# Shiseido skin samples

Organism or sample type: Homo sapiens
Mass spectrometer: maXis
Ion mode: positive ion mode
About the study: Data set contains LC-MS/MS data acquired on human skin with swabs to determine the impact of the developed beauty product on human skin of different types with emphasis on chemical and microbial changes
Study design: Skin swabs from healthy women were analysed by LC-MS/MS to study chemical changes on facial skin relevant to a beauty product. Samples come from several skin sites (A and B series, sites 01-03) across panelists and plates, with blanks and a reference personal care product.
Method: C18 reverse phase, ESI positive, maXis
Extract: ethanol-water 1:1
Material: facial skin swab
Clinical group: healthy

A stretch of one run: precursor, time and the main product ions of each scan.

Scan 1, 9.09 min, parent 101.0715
mz,intensity
101.0715,100
100.0788,20

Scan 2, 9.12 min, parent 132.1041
mz,intensity
132.1005,100
124.9631,21
118.0334,29
116.9715,15
111.0208,23
99.9503,6
98.9639,19
86.0948,24

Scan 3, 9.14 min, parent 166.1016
mz,intensity
166.0985,100
150.0687,13
149.0808,8
125.0665,12
124.0890,23
123.0881,11
110.0725,12
107.0719,10
97.0796,13

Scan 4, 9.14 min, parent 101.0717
mz,intensity
101.0696,100
100.9560,11
100.0810,16

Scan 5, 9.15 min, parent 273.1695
mz,intensity
273.1676,100
271.2100,28
118.9697,34
107.9677,23

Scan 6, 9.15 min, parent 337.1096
mz,intensity
275.9581,82
188.9103,97
181.9379,38
166.0761,77
137.0976,100

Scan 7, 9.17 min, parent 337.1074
mz,intensity
337.1075,100
335.1449,18
321.1714,24
299.8169,24
284.0651,25
254.1035,26
194.0159,23
190.9051,16
169.0450,17
137.1311,23

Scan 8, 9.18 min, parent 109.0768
mz,intensity
109.0768,100
108.5179,16

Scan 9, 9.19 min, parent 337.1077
mz,intensity
335.2433,56
335.2110,99
335.1697,87
320.2839,13
291.0952,53
279.1583,56
175.0039,100
169.0532,71
129.8797,27

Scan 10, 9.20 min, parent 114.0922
mz,intensity
114.0914,100
113.0686,18

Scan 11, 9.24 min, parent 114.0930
mz,intensity
114.0913,100
111.0142,5

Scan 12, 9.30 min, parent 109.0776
mz,intensity
109.0783,100
93.0011,5
90.8874,4
90.8654,13

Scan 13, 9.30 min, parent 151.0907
mz,intensity
151.0899,100
148.9611,16
135.0745,21

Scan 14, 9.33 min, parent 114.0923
mz,intensity
114.0906,100
110.5113,15

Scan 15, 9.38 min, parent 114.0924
mz,intensity
114.0931,100
113.0696,18

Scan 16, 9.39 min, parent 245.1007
mz,intensity
245.1040,100
203.1214,16
124.0894,19
107.9688,19

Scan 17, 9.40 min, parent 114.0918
mz,intensity
114.0917,100
114.0687,16
113.1068,18
113.0709,25

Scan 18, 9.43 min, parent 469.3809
mz,intensity
469.3818,100
435.0854,11
422.6953,16
405.9606,8
361.2900,4
332.8300,18
330.1250,12
297.1954,14
279.0244,12
151.1449,15

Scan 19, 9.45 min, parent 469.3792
mz,intensity
469.3753,100
453.3100,10
450.9907,10
448.2158,11
362.2293,10
287.1725,13
253.9223,15
251.1310,11
176.9821,12
123.1156,14

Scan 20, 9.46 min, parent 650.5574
mz,intensity
650.5489,100
648.7515,6
447.0375,9
335.2804,9
334.2786,14
309.2673,6
245.0008,6
228.0591,6
104.0681,6
95.0855,7

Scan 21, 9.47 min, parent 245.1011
mz,intensity
245.0994,100
199.9908,14
197.9881,11
185.8867,18
164.0818,13
133.9748,11
116.9504,19

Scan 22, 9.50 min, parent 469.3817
mz,intensity
469.3803,100
467.3734,16
450.8969,15
408.2060,14
353.2699,15
284.8073,18
208.9234,14
184.8878,15
158.9663,28
82.9783,14

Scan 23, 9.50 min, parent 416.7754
mz,intensity
415.2618,60
415.1256,13
302.1338,21
192.0767,21
80.9486,100

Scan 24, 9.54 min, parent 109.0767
mz,intensity
109.3048,8
109.0755,100

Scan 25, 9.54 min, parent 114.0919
mz,intensity
114.1145,5
114.0882,100
113.1056,39
113.0712,43

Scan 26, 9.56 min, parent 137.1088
mz,intensity
137.1051,100
119.9615,21
109.0793,30

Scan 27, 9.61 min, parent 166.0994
mz,intensity
166.1007,100
148.0921,27
124.0893,21

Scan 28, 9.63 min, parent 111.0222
mz,intensity
93.0482,100

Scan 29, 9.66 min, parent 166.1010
mz,intensity
166.0970,100
149.1207,13
148.0492,26
147.9511,16
124.0853,22

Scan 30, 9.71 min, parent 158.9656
mz,intensity
158.9662,39
90.9758,100

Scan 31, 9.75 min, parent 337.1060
mz,intensity
337.1045,100
335.1584,10
319.2881,13
319.2188,11
319.0686,19
190.9031,36
168.0049,17
151.8850,5
133.0979,17

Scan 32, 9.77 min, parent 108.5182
mz,intensity
108.0758,100

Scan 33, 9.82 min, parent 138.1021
mz,intensity
138.1015,100
138.0512,18
137.1086,34

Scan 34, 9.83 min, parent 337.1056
mz,intensity
337.1049,100
335.2115,19
334.9818,13
321.3232,9
289.2562,6
276.1553,10
210.9836,9
80.9491,16

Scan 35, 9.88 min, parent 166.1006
mz,intensity
166.1001,100
150.0647,9
149.0770,17
124.0854,29

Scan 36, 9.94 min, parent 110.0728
mz,intensity
110.0736,100
109.0738,50

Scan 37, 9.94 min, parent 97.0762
mz,intensity
97.0776,100

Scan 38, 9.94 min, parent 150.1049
mz,intensity
150.1013,100
148.0882,8
132.0810,11
121.0908,6
118.9641,7
109.0765,9
82.9437,9

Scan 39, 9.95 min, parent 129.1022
mz,intensity
129.1041,100
89.0806,20
88.0718,2

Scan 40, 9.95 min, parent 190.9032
mz,intensity
175.0902,22
149.0822,87
148.0892,67
132.0434,79
109.0913,100
108.9077,91
107.0593,90

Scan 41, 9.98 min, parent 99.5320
mz,intensity
98.0074,15
97.0290,93
97.0092,46
96.0094,8
91.0253,11
88.0235,100
88.0034,23
87.0034,9
82.0197,6
79.0171,31

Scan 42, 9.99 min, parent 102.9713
mz,intensity
102.9719,24
100.0267,4
98.0272,3
97.0285,21
94.0019,6
90.0250,6
89.0256,3
88.0260,14
84.9605,100
79.0182,14

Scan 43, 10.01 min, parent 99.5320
mz,intensity
97.0286,95
97.0094,13
96.0107,19
91.9648,5
91.0281,10
88.0240,100
87.0042,58
79.0171,30
78.9351,6
77.9985,4

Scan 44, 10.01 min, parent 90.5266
mz,intensity
88.0240,100
79.0189,99
